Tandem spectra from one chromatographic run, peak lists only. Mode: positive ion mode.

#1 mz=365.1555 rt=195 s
# peak_mz  rel_int %
305.156  39
306.159  8
307.163  4
363.162  100
365.160  16

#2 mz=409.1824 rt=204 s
# peak_mz  rel_int %
349.181  19
350.183  8
351.188  6
407.189  100
409.184  23

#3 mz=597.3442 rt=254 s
# peak_mz  rel_int %
347.024  4
597.345  100

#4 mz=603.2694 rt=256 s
# peak_mz  rel_int %
209.045  4
227.058  38
228.062  8
245.069  66
246.072  9
263.080  30
415.165  100
416.167  20
417.167  11

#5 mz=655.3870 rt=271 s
# peak_mz  rel_int %
653.332  5
655.386  100

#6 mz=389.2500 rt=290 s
# peak_mz  rel_int %
149.023  6
387.199  11
389.249  100

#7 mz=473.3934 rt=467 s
# peak_mz  rel_int %
287.182  8
313.203  3
331.211  8
351.128  4
352.320  100
353.322  32
354.326  7
393.161  15
411.170  8
470.260  6
471.263  5

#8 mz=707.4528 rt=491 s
# peak_mz  rel_int %
227.203  5
707.453  100

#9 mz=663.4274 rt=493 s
# peak_mz  rel_int %
663.337  4
663.428  100

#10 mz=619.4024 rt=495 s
# peak_mz  rel_int %
619.313  3
619.404  100

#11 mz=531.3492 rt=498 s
# peak_mz  rel_int %
529.367  6
531.349  100

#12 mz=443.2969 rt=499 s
# peak_mz  rel_int %
294.316  4
441.317  6
443.296  100

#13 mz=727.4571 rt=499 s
# peak_mz  rel_int %
727.458  100

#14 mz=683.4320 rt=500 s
# peak_mz  rel_int %
683.433  100

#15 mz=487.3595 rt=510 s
# peak_mz  rel_int %
227.199  9
417.220  3
485.341  6
487.359  100

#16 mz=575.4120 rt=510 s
# peak_mz  rel_int %
133.087  3
573.397  4
575.412  100

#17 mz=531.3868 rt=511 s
# peak_mz  rel_int %
529.370  11
531.387  100

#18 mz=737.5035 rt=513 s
# peak_mz  rel_int %
737.504  100

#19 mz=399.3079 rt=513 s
# peak_mz  rel_int %
309.281  11
397.287  5
399.307  100

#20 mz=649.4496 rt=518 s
# peak_mz  rel_int %
649.449  100

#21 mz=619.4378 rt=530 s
# peak_mz  rel_int %
619.439  100

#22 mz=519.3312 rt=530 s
# peak_mz  rel_int %
133.084  5
144.076  9
160.974  7
162.987  12
166.091  8
177.109  5
178.985  9
180.998  5
233.064  5
333.189  7
359.211  9
361.209  5
377.216  7
517.371  36
519.331  100

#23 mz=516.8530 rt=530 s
# peak_mz  rel_int %
133.087  100
144.073  42
177.113  54
289.156  55
333.188  82
357.206  44
375.200  55
377.214  44

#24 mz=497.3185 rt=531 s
# peak_mz  rel_int %
133.084  5
144.075  8
166.090  4
177.111  5
289.155  8
333.187  8
377.215  4
421.235  5
481.253  4
494.304  5
494.808  11
497.318  100

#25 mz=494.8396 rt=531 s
# peak_mz  rel_int %
133.085  95
144.077  65
166.083  37
177.110  100
178.115  32
277.098  36
289.165  44
333.184  60
377.218  40
419.225  36
427.211  38
481.256  43

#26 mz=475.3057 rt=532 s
# peak_mz  rel_int %
133.086  8
144.076  6
177.111  9
221.135  5
282.277  6
289.158  7
333.187  6
472.290  5
472.788  5
473.344  24
475.305  100

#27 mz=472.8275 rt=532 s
# peak_mz  rel_int %
102.069  64
133.085  77
144.076  100
177.112  93
221.137  47
289.161  85
377.219  52

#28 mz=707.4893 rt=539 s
# peak_mz  rel_int %
705.476  3
707.490  100

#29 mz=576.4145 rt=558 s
# peak_mz  rel_int %
574.385  18
576.417  100

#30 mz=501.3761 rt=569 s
# peak_mz  rel_int %
199.166  5
227.206  5
501.375  100

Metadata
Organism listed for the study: Homo sapiens
Instrument: maXis
Health: no asthma
Material: child mattress dust
Study: Mattress Dust
MassIVE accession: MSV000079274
